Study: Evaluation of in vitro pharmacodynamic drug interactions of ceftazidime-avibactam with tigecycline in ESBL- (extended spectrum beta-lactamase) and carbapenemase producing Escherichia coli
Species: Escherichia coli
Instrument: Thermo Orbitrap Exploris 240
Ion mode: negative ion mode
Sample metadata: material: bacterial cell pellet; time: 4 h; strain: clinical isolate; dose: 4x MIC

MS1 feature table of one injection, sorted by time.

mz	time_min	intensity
831.137	11.48	1.1e5
169.974	11.48	8.6e4
188.985	11.48	8.2e4
183.971	11.49	9.3e5
814.172	11.49	1.4e5
746.101	11.49	1.1e5
404.554	11.49	1.0e5
232.978	11.49	9.4e4
178.843	11.49	8.4e4
457.106	11.49	8.1e4
147.049	11.50	1.3e6
133.052	11.50	9.5e5
150.060	11.50	8.7e5
128.036	11.50	7.1e5
173.045	11.50	2.4e5
165.960	11.50	1.2e5
184.971	11.50	1.2e5
246.971	11.50	1.1e5
233.066	11.50	1.0e5
245.971	11.51	9.6e5
250.988	11.51	7.9e5
187.984	11.51	7.7e5
106.070	11.51	5.0e5
315.081	11.51	4.7e5
102.056	11.51	4.4e5
133.014	11.51	4.2e5
168.028	11.51	3.0e5
325.115	11.51	2.6e5
342.080	11.51	2.1e5
201.982	11.51	1.9e5
205.995	11.51	1.6e5
152.060	11.51	1.5e5
100.934	11.51	1.4e5
331.055	11.51	1.3e5
414.547	11.51	1.2e5
227.961	11.51	1.2e5
228.049	11.51	1.2e5
251.988	11.51	8.5e4
133.992	11.51	7.6e4
136.044	11.52	1.4e6
320.098	11.52	6.8e5
191.020	11.52	3.5e5
336.072	11.52	1.7e5
337.064	11.52	1.6e5
358.054	11.52	1.2e5
353.038	11.52	8.4e4
347.097	11.52	8.3e4
61.018	11.53	2.2e6
245.115	11.53	2.7e5
98.025	11.53	1.7e5
102.038	11.53	1.1e5
218.067	11.53	1.1e5
218.943	11.53	1.1e5
364.062	11.53	9.3e4
231.024	11.55	1.7e5
236.041	11.55	1.1e5
181.051	11.55	1.0e5
61.018	11.57	2.1e6
165.020	11.57	3.8e5
163.040	11.57	3.0e5
305.079	11.57	2.5e5
310.096	11.57	1.8e5
91.055	11.57	8.9e4
134.895	11.59	2.0e6
136.892	11.59	6.5e5
91.051	11.59	3.2e5
180.991	11.59	2.0e5
304.979	11.59	9.7e4
135.041	11.60	3.1e5
132.900	11.60	1.2e5
295.077	11.61	6.8e5
195.906	11.61	3.0e5
235.969	11.61	2.2e5
65.015	11.61	2.0e5
106.041	11.61	1.4e5
145.983	11.61	1.0e5
237.953	11.61	8.5e4
176.844	11.61	8.4e4
103.004	11.61	8.1e4
132.030	11.62	3.3e5
192.912	11.62	1.0e5
218.047	11.62	1.0e5
61.018	11.63	2.1e6
311.051	11.63	1.0e5
317.059	11.63	8.6e4
236.953	11.64	5.7e5
83.025	11.64	3.8e5
146.966	11.64	3.7e5
356.172	11.64	7.9e4
116.929	11.65	5.9e5
221.022	11.65	5.7e5
251.985	11.65	1.6e5
274.105	11.66	1.8e5
117.929	11.66	7.7e4
240.029	11.67	1.0e5
61.018	11.69	1.9e6
179.038	11.70	1.5e5
323.029	11.73	1.8e6
231.099	11.73	6.8e5
116.929	11.73	6.0e5
73.030	11.74	4.6e5
239.068	11.74	7.7e4
146.966	11.75	1.1e6
116.929	11.76	5.9e5
146.966	11.81	1.6e6
117.020	11.82	8.1e5
116.929	11.82	5.3e5
155.002	11.85	4.9e5
73.030	11.86	9.1e5
83.025	11.87	3.5e5
174.041	11.89	3.4e5
145.051	11.90	1.0e5
146.966	11.92	1.8e6
89.025	11.93	2.9e5
221.005	11.97	1.1e5
61.018	11.98	2.1e6
99.009	11.99	9.2e5
201.997	11.99	8.7e5
199.023	11.99	1.2e5
316.966	11.99	1.1e5
257.028	12.00	6.0e5
171.007	12.00	5.8e5
216.945	12.00	5.4e5
279.010	12.00	1.7e5
300.992	12.00	1.3e5
273.002	12.00	1.2e5
294.984	12.00	9.6e4
236.979	12.01	9.2e4
61.018	12.03	2.0e6
65.015	12.03	1.8e5
229.012	12.06	2.2e5
401.017	12.07	1.6e5
168.991	12.09	1.1e5
155.002	12.10	5.2e5
145.015	12.10	4.7e5
347.041	12.10	4.0e5
96.970	12.10	2.2e5
101.025	12.10	2.0e5
302.534	12.11	3.2e5
644.030	12.11	1.4e5
235.954	12.11	1.3e5
628.057	12.12	4.5e5
208.935	12.12	2.5e5
158.939	12.12	2.4e5
179.038	12.12	1.4e5
313.931	12.12	1.3e5
278.001	12.12	1.2e5
286.912	12.12	9.9e4
232.925	12.12	8.4e4
116.929	12.13	5.7e5
89.025	12.14	3.5e5
116.973	12.18	7.9e4
146.966	12.19	1.6e6
306.050	12.19	2.2e5
243.099	12.20	3.0e5
119.947	12.20	9.2e4
155.002	12.22	5.3e5
134.895	12.22	5.0e5
131.035	12.22	1.6e5
147.030	12.24	1.9e5
172.958	12.25	2.7e5
247.094	12.27	2.1e5
196.995	12.27	1.1e5
410.028	12.29	9.6e4
68.014	12.31	9.5e4
134.865	12.32	1.2e5
83.025	12.34	4.5e5
106.041	12.34	3.0e5
91.030	12.34	8.9e4
134.866	12.34	8.0e4
132.868	12.35	2.4e5
61.018	12.36	2.0e6
393.542	12.36	4.5e5
562.049	12.36	2.9e5
788.090	12.36	1.6e5
766.108	12.37	3.3e5
401.529	12.37	1.4e5
210.932	12.37	1.1e5
146.966	12.38	8.0e5
606.075	12.38	2.4e5
383.549	12.38	2.0e5
179.038	12.38	1.7e5
250.982	12.38	1.5e5
404.533	12.38	9.3e4
273.121	12.39	1.3e5
146.966	12.41	8.7e5
155.002	12.42	5.4e5
133.014	12.42	2.1e5
96.970	12.43	1.1e6
233.078	12.44	1.2e6
78.959	12.44	4.2e5
134.895	12.45	6.7e5
83.025	12.45	3.9e5
61.018	12.46	1.9e6
129.020	12.46	2.4e5
245.115	12.46	8.0e4
194.906	12.47	2.1e6
133.014	12.47	6.1e5
182.997	12.48	1.7e5
106.041	12.48	1.6e5
192.912	12.48	1.0e5
61.018	12.49	2.0e6
174.947	12.49	5.7e5
78.959	12.51	1.2e6
314.906	12.51	3.4e5
197.895	12.51	3.3e5
292.924	12.51	2.1e5
254.914	12.51	1.7e5
434.865	12.51	1.2e5
330.880	12.51	1.2e5
274.873	12.51	9.7e4
532.842	12.51	9.0e4
194.947	12.52	1.5e6
176.936	12.52	1.2e6
216.929	12.52	3.1e5
178.885	12.52	2.6e5
412.883	12.52	2.2e5
178.973	12.52	2.1e5
229.012	12.52	1.3e5
198.918	12.52	1.2e5
207.992	12.52	9.2e4
231.099	12.52	9.0e4
428.857	12.52	8.8e4
198.893	12.52	7.6e4
191.020	12.53	1.0e6
232.903	12.53	1.1e5
205.036	12.54	1.6e5
152.987	12.55	2.4e5
133.014	12.56	6.2e5
336.888	12.56	1.2e5
352.862	12.56	7.7e4
450.839	12.56	7.4e4
96.971	12.58	1.2e5
61.018	12.60	1.9e6
61.018	12.63	1.9e6
134.895	12.64	4.9e5
217.083	12.65	2.4e5
61.018	12.66	2.0e6
147.030	12.67	7.8e5
155.002	12.67	5.1e5
61.018	12.69	2.0e6
62.784	12.69	2.7e5
431.179	12.69	8.5e4
191.020	12.70	5.9e5
448.005	12.70	2.0e5
545.981	12.70	1.1e5
706.988	12.70	7.6e4
61.018	12.71	2.1e6
587.030	12.71	3.5e5
603.004	12.71	1.4e5
685.007	12.71	1.4e5
73.030	12.74	4.7e5
356.104	12.74	1.0e5
134.895	12.75	3.7e5
618.086	12.76	4.6e5
259.023	12.76	1.0e5
273.883	12.77	9.7e4
272.884	12.78	4.3e5
156.991	12.78	3.9e5
420.022	12.78	2.2e5
442.004	12.78	1.0e5
377.035	12.78	7.7e4
233.078	12.79	5.1e5
83.025	12.79	3.8e5
404.048	12.79	1.0e5
61.018	12.80	2.0e6
96.970	12.81	1.7e6
246.028	12.81	2.2e5
570.083	12.81	7.4e4
106.041	12.83	1.1e5
366.990	12.83	1.0e5
284.987	12.83	8.6e4
248.030	12.83	7.8e4
249.027	12.84	4.0e5
246.034	12.85	7.8e4
269.013	12.86	2.1e5
124.020	12.86	1.7e5
359.016	12.86	7.6e4
61.018	12.87	1.9e6
219.063	12.87	1.2e5
155.002	12.88	5.7e5
179.038	12.89	1.6e5
116.929	12.91	2.6e5
338.545	12.92	2.1e6
678.096	12.92	6.3e5
349.536	12.92	1.2e5
700.078	12.94	1.0e5
259.023	12.94	9.3e4
83.025	12.95	4.0e5
119.017	12.95	2.5e5
115.004	12.96	1.2e6
146.966	12.96	4.2e5
71.014	12.96	3.5e5
289.033	13.01	2.9e5
61.018	13.03	2.0e6
179.038	13.03	1.6e5
314.931	13.03	8.7e4
355.979	13.05	8.5e4
83.025	13.06	3.9e5
313.931	13.08	2.5e5
362.052	13.09	2.0e6
133.014	13.09	3.7e5
85.030	13.09	1.2e5
232.925	13.09	1.2e5
173.009	13.10	6.7e5
156.991	13.10	4.0e5
129.020	13.10	3.0e5
235.954	13.10	1.8e5
189.052	13.10	1.5e5
384.034	13.10	1.1e5
60.017	13.10	9.4e4
61.018	13.11	1.9e6
639.109	13.11	8.4e5
203.068	13.11	8.3e4
286.912	13.13	1.5e5
242.151	13.15	1.7e5
156.991	13.19	3.9e5
78.959	13.19	8.3e4
402.996	13.24	8.3e5
424.978	13.24	9.5e4
278.001	13.26	1.8e5
423.031	13.26	1.6e5
146.966	13.27	6.4e5
133.014	13.28	3.6e5
155.002	13.32	6.2e5
133.014	13.32	4.7e5
61.018	13.33	2.0e6
482.187	13.33	8.5e4
460.206	13.34	7.4e5
60.018	13.35	1.0e5
155.002	13.37	6.6e5
575.206	13.38	2.5e5
83.025	13.39	5.7e5
106.041	13.39	3.4e5
65.015	13.39	2.7e5
591.180	13.39	1.7e5
587.162	13.39	1.3e5
553.224	13.40	1.0e6
265.118	13.40	4.5e5
569.199	13.40	3.8e5
179.038	13.40	1.8e5
631.167	13.40	7.7e4
73.030	13.41	4.8e5
155.002	13.42	6.8e5
134.895	13.42	4.7e5
119.017	13.42	2.6e5
61.018	13.43	2.2e6
133.014	13.43	7.6e5
96.960	13.43	7.4e5
486.221	13.44	2.0e5
629.209	13.44	1.9e5
651.190	13.44	8.0e4
241.058	13.46	2.1e6
259.023	13.46	2.5e5
483.221	13.46	2.4e5
223.048	13.46	1.7e5
61.018	13.47	2.1e6
191.020	13.47	3.7e5
149.009	13.47	1.7e5
133.014	13.49	9.6e5
134.895	13.49	9.1e5
216.910	13.49	1.2e5
205.036	13.49	1.1e5
135.895	13.49	9.6e4
133.992	13.49	9.2e4
339.026	13.49	9.2e4
364.083	13.49	8.4e4
236.988	13.49	7.6e4
194.906	13.51	2.1e6
116.929	13.51	4.4e5
356.172	13.51	1.0e5
195.906	13.52	2.9e5
192.912	13.52	9.8e4
61.018	13.53	1.9e6
272.883	13.56	3.3e5
386.017	13.57	1.1e5
146.966	13.58	2.8e5
156.991	13.59	3.9e5
278.001	13.62	1.9e5
73.030	13.63	4.4e5
146.966	13.67	5.3e5
258.039	13.67	2.3e5
286.912	13.68	1.7e5
133.014	13.69	9.6e5
83.025	13.69	4.7e5
134.895	13.69	4.3e5
313.931	13.69	2.3e5
106.041	13.69	2.0e5
91.030	13.69	1.1e5
314.931	13.70	7.7e4
61.018	13.71	1.9e6
184.986	13.71	4.9e5
355.979	13.71	8.2e4
61.018	13.74	1.9e6
133.014	13.74	1.0e6
517.227	13.75	2.7e5
73.030	13.78	4.4e5
146.966	13.80	4.7e5
250.982	13.80	2.1e5
232.925	13.80	1.3e5
